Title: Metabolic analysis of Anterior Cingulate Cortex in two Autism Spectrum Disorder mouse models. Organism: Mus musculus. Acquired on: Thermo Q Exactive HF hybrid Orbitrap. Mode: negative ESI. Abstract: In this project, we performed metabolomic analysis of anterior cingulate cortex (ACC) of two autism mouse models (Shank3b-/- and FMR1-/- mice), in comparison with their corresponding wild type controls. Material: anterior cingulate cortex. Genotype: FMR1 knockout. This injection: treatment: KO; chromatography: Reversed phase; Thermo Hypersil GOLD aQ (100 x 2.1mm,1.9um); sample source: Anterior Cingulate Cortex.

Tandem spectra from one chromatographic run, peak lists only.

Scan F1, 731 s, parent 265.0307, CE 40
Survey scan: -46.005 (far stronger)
133.009 | 100
265.032 | 22
131.014 | 22
221.024 | 21
142.925 | 13
247.021 | 9
85.928 | 5
140.926 | 5
205.979 | 5
200.027 | 4

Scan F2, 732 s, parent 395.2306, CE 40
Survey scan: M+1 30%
59.014 | 100
302.292 | 74
189.160 | 46
356.749 | 39

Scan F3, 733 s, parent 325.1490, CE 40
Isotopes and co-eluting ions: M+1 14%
325.147 | 100
183.012 | 51
188.796 | 12
182.037 | 10

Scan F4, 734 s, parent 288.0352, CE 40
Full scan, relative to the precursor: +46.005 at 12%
288.036 | 100
142.925 | 32
141.928 | 12
73.070 | 12

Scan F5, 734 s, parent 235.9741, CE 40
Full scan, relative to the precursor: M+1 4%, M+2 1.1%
59.014 | 100
191.984 | 8
235.974 | 5

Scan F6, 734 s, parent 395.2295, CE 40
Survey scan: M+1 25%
59.014 | 100
80.970 | 57
238.847 | 55
65.997 | 50

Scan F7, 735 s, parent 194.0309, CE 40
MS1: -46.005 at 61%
131.014 | 100
59.014 | 90
130.018 | 84
80.970 | 76
121.883 | 55
71.045 | 52

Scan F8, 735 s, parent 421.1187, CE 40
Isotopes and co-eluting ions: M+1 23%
421.118 | 100
407.155 | 27
78.936 | 27

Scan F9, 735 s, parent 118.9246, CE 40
118.925 | 100
101.924 | 4
99.926 | 3

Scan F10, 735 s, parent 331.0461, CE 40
142.925 | 100
313.035 | 52
287.034 | 35
171.139 | 28
69.962 | 27

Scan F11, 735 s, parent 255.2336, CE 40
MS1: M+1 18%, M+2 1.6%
255.234 | 100
63.808 | 1

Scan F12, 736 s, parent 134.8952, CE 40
134.895 | 100
99.926 | 5
117.920 | 1
93.035 | 1

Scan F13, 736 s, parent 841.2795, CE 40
128.036 | 100
96.009 | 81
127.052 | 78
110.025 | 68
208.110 | 56
87.057 | 54
129.067 | 46
109.041 | 43
180.079 | 40
82.030 | 39

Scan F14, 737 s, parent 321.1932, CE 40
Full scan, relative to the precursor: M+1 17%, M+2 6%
321.193 | 100
76.970 | 41
303.183 | 41
150.989 | 10
94.981 | 9
305.163 | 6
142.925 | 5
287.149 | 5
74.991 | 4
152.969 | 4

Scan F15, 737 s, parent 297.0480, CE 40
297.048 | 100
149.010 | 65
264.986 | 21
278.996 | 20
70.890 | 12

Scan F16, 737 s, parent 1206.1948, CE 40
127.052 | 100
128.036 | 100
208.110 | 94
180.079 | 56
302.301 | 55
110.025 | 45
1176.262 | 40
109.041 | 38
129.067 | 36
226.120 | 36

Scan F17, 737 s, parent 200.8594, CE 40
99.926 | 100
200.860 | 70
59.014 | 11
100.926 | 3

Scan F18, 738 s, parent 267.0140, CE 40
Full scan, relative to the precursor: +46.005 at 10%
267.014 | 100
249.002 | 27
54.956 | 24
135.004 | 20
100.976 | 19
254.279 | 19
120.977 | 18
76.060 | 17

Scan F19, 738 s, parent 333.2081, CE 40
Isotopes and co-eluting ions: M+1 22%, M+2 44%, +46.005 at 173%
333.211 | 100
142.925 | 69
203.910 | 65
80.920 | 62
66.021 | 62

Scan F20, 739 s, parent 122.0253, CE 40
122.025 | 100
94.030 | 86
66.035 | 30
108.996 | 16
90.951 | 13

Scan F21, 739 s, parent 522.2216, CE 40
504.210 | 100
97.118 | 77
481.460 | 67
160.962 | 58
54.031 | 52

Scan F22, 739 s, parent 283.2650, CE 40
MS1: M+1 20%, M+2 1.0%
283.265 | 100
156.012 | 1

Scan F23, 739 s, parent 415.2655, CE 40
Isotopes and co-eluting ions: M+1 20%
120.013 | 100
302.298 | 80
178.847 | 42
231.972 | 42
240.902 | 42
193.081 | 39

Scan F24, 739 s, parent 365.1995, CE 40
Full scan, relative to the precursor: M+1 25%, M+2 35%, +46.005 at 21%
120.977 | 100
256.017 | 52
149.123 | 50
112.854 | 48

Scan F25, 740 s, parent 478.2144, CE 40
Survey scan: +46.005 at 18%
478.218 | 100
236.116 | 21
60.896 | 21
71.915 | 20

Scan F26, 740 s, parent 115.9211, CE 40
115.921 | 100
99.926 | 39
100.926 | 1

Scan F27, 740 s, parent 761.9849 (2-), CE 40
127.052 | 100
128.036 | 92
208.111 | 79
110.025 | 47
224.104 | 45
180.079 | 43
109.041 | 40
226.120 | 38
129.067 | 35
153.031 | 35

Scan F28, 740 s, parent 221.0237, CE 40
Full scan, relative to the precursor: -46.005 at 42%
221.024 | 100
89.002 | 15
87.006 | 4
177.017 | 4
101.138 | 3
59.014 | 3
68.989 | 3
63.911 | 3
57.920 | 3
185.799 | 2

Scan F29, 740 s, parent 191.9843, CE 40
59.014 | 100
107.927 | 5
184.554 | 4
64.507 | 4
84.542 | 4

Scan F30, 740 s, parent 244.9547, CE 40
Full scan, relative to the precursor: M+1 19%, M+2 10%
142.925 | 100
244.955 | 49
143.926 | 7
208.974 | 3

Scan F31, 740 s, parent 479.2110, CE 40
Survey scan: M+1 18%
479.214 | 100
193.909 | 21
196.148 | 20
58.024 | 17

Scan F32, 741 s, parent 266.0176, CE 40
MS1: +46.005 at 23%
266.017 | 100
116.930 | 31
248.007 | 31
233.991 | 30
129.908 | 21
120.979 | 21

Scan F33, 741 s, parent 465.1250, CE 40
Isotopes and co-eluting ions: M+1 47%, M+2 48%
465.128 | 100
116.929 | 99
302.282 | 80
299.339 | 76
99.125 | 75
461.280 | 71
333.828 | 70
302.314 | 68
99.056 | 67
273.930 | 65

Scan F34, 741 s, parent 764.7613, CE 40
128.036 | 100
96.009 | 79
87.056 | 51
110.025 | 49
127.052 | 47
180.078 | 37
153.031 | 36
129.068 | 35
247.288 | 29
75.899 | 26

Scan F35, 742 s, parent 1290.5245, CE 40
302.308 | 100
1253.151 | 41
180.078 | 41
208.110 | 39
1286.459 | 35
128.035 | 34
127.051 | 34
750.576 | 30

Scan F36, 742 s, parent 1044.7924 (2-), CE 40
1051.693 | 100
1351.251 | 93
153.196 | 93
2030.748 | 92
920.589 | 82
1638.175 | 81
923.659 | 79
1005.276 | 78
558.199 | 77
296.331 | 69

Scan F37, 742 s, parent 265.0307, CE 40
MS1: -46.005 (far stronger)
133.009 | 100
265.030 | 33
131.014 | 23
221.024 | 22
142.926 | 18
85.054 | 7
125.123 | 6
188.087 | 6
101.103 | 6
158.985 | 6

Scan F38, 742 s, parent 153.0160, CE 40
133.010 | 100
153.016 | 18
146.984 | 3
59.928 | 3

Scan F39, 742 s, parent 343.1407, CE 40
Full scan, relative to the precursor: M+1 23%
302.294 | 100
343.142 | 72
142.926 | 40
177.903 | 38
99.926 | 30
109.069 | 21
115.920 | 19
314.186 | 19
106.965 | 19
182.836 | 18

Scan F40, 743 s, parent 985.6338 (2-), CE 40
970.566 | 100
1816.481 | 83
927.702 | 77
198.748 | 70
725.899 | 64
196.391 | 52

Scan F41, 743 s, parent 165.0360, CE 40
145.030 | 100
118.926 | 31
120.933 | 20

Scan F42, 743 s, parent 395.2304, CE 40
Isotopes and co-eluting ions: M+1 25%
59.014 | 100
330.788 | 37
262.710 | 35
80.950 | 31
241.061 | 28

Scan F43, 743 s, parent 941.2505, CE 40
302.305 | 100
119.867 | 25
101.135 | 24
268.883 | 24
565.356 | 24
237.049 | 24
247.120 | 22
625.172 | 22
128.013 | 22
129.902 | 21

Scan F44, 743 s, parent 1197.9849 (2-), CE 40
302.283 | 100
1183.000 | 74
778.655 | 73
1209.995 | 71
1178.929 | 69
450.847 | 68
1032.197 | 66
174.990 | 63

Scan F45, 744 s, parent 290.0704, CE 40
130.017 | 100
145.030 | 90
131.014 | 60
161.203 | 60
171.839 | 55

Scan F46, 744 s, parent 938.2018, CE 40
499.153 | 100
164.896 | 98
871.641 | 94
380.979 | 85

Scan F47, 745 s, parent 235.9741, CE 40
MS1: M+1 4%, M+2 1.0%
59.014 | 100
191.984 | 8
235.974 | 5

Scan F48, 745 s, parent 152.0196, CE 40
132.013 | 100
133.010 | 35
152.020 | 19
134.913 | 6

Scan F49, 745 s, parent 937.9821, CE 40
550.058 | 100
172.957 | 97
453.206 | 95
579.292 | 88
283.889 | 81
302.291 | 80
223.047 | 78

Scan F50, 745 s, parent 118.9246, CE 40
118.925 | 100
101.925 | 4
99.926 | 2
101.931 | 1
102.930 | 1
77.035 | 1

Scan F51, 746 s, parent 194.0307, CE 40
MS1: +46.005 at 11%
59.014 | 100
130.018 | 98
176.897 | 67
146.282 | 52
120.286 | 50

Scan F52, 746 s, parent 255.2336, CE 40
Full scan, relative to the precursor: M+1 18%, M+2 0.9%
255.234 | 100
139.182 | 1

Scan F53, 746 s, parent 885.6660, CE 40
344.647 | 100
327.168 | 99
162.485 | 98
553.943 | 88
166.233 | 88
133.777 | 84
79.671 | 84
89.440 | 83
83.116 | 73

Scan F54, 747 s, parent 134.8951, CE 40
134.895 | 100
99.926 | 6

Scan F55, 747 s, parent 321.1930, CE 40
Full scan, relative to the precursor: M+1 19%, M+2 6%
321.193 | 100
76.970 | 43
303.182 | 41
94.981 | 9
150.989 | 9
305.163 | 6
287.151 | 5
74.991 | 4
134.994 | 3
142.925 | 3

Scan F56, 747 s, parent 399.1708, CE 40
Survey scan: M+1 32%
154.948 | 100
399.170 | 13
172.959 | 10
381.159 | 6
383.140 | 4
59.014 | 4
367.946 | 4
368.147 | 4
64.033 | 4
348.224 | 3

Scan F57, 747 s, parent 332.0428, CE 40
142.925 | 100
314.031 | 49
141.929 | 28
332.038 | 26
192.058 | 25
65.019 | 24

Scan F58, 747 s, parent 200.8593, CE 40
99.926 | 100
200.860 | 66
100.926 | 4
59.014 | 4

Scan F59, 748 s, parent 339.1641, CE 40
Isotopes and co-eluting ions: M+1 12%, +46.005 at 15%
339.164 | 100
183.013 | 48
313.162 | 7
327.697 | 7
149.144 | 7
129.917 | 6
143.905 | 6

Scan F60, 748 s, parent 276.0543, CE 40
131.014 | 100
130.018 | 93
276.055 | 58
144.033 | 46
145.030 | 44
232.048 | 36
258.045 | 18
142.925 | 12
233.043 | 12
244.030 | 11
